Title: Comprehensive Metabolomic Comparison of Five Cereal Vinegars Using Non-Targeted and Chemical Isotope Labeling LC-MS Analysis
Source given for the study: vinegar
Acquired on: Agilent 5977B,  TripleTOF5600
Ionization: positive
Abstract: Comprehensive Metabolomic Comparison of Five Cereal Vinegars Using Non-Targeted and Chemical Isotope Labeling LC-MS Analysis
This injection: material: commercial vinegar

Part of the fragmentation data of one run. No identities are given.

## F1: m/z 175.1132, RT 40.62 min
DOMINANT (33-100%): 92.9001
INTERMEDIATE (8-33%): 57.9373, 70.9433, 133.9276
MINOR (0-8%): 55.9365, 56.9713, 60.9865, 72.9337, 72.9391, 72.9863, 84.9583, 128.0537, 146.0833

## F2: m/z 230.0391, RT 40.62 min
DOMINANT (33-100%): 84.9597, 143.0063, 171.0036, 189.0122, 194.0784, 194.0945
INTERMEDIATE (8-33%): 56.9427, 69.0370, 70.0733, 72.9396, 86.0951, 88.9991, 91.0615, 98.0635, 100.9387, 115.9555, 116.9942, 118.9440, 125.0011, 140.1049, 148.0909, 212.0876
MINOR (0-8%): 55.9337, 74.9377, 81.0334, 101.0011, 116.0672, 184.1089

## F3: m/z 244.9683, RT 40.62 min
DOMINANT (33-100%): 55.9370, 70.0671, 72.9400, 84.9603, 87.0456, 120.0812, 132.9125, 143.9486
INTERMEDIATE (8-33%): 56.9418, 70.9604, 71.9338, 72.9324, 91.0490, 98.0628, 98.9784, 100.9277, 113.9672, 129.9620, 154.0740, 162.8316, 167.8755, 170.8711, 180.9002, 185.8844, 204.0107
MINOR (0-8%): 57.0715, 128.9416

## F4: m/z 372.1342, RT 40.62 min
DOMINANT (33-100%): 250.9647, 251.9664, 266.9985, 267.9986, 282.0494, 356.0721
INTERMEDIATE (8-33%): 73.0484, 74.0490, 179.9672, 249.9849, 265.0098, 266.0152
MINOR (0-8%): 111.0465, 129.0514, 130.0581, 133.0135, 147.0580, 178.9633, 192.0007, 207.9944, 222.9341, 223.9414, 223.9567, 245.7904, 248.9844, 286.0136, 355.0640, 355.1077

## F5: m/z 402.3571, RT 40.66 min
DOMINANT (33-100%): 84.9634, 172.8579
INTERMEDIATE (8-33%): 72.9408, 127.1074, 127.8619, 129.8942, 140.9169, 144.8779, 156.8909, 178.9180, 180.9550, 194.1059, 214.9170, 218.8705, 239.2358, 256.8686, 269.0356, 342.0062, 360.8948
MINOR (0-8%): 72.0816, 188.9056, 269.8707, 272.8930

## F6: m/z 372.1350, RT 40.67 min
DOMINANT (33-100%): 73.0485, 249.9914, 251.9635, 266.9954, 267.9977
INTERMEDIATE (8-33%): 74.0537, 134.0113, 178.9568, 206.0095, 222.9345, 250.9643, 250.9782, 268.0096, 281.0451, 282.0373, 282.0527, 356.0756
MINOR (0-8%): 74.0469, 84.9569, 86.0976, 179.9630, 190.9946, 204.8367, 223.9292, 224.8466, 266.0117, 340.0477, 356.0518

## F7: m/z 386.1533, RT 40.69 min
DOMINANT (33-100%): 140.9200, 190.8804, 214.9188, 341.0843, 341.1008
INTERMEDIATE (8-33%): 128.8740, 150.9509, 152.0583, 172.8503, 228.0905, 229.0431, 240.8477, 244.9630, 267.9981, 298.8805, 307.8727, 344.8814
MINOR (0-8%): 72.9408, 84.9601, 144.8642, 163.0555, 182.0728, 355.1027

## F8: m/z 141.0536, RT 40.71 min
DOMINANT (33-100%): 67.9364, 72.9382
INTERMEDIATE (8-33%): 51.9430, 55.9375, 55.9459, 56.9448, 56.9684, 67.0545, 83.9296, 108.9652
MINOR (0-8%): 55.0571, 55.9587, 57.9365, 68.0532, 70.9586, 71.9311, 71.9401, 71.9544, 80.9465, 82.0669, 83.0826, 84.9586, 85.9459, 97.9710, 98.9571, 100.9309, 113.9574, 114.9516

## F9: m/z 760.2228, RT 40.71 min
DOMINANT (33-100%): 760.2233
INTERMEDIATE (8-33%): 281.0501, 282.0519, 283.0493, 341.0156, 343.0194, 417.0212, 429.0730, 431.0789
MINOR (0-8%): 149.0654, 208.0325, 342.0234, 342.9963, 429.0978, 431.1041, 505.0804

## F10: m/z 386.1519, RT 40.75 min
DOMINANT (33-100%): 341.0928
INTERMEDIATE (8-33%): 214.9142, 215.9742, 298.8867, 298.9014, 326.8822
MINOR (0-8%): 55.9380, 140.9146, 143.8522, 156.8908, 255.9412

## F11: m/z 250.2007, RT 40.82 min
DOMINANT (33-100%): 84.9595, 100.9320, 132.9037, 144.9158, 149.9025, 162.9050, 167.9174, 188.9082, 190.9314, 208.9126
INTERMEDIATE (8-33%): 55.9343, 58.9600, 72.9364, 91.0547, 98.9065, 118.9077, 118.9146, 122.9887, 131.9313, 134.9152, 135.0931, 150.9156, 172.9341, 176.9256
MINOR (0-8%): 55.9416, 67.9385, 133.9065

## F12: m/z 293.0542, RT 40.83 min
DOMINANT (33-100%): 91.0561, 149.0235
INTERMEDIATE (8-33%): 84.9604, 90.9032, 98.9830, 108.9214, 121.0329, 144.9562, 158.9960, 172.8608, 201.0479, 201.0592, 205.8571, 215.8640, 247.0431, 248.0900
MINOR (0-8%): 56.9675, 57.9369, 65.0467, 127.8852, 157.8565, 176.8787, 176.9369, 205.0147, 205.8400, 205.8754
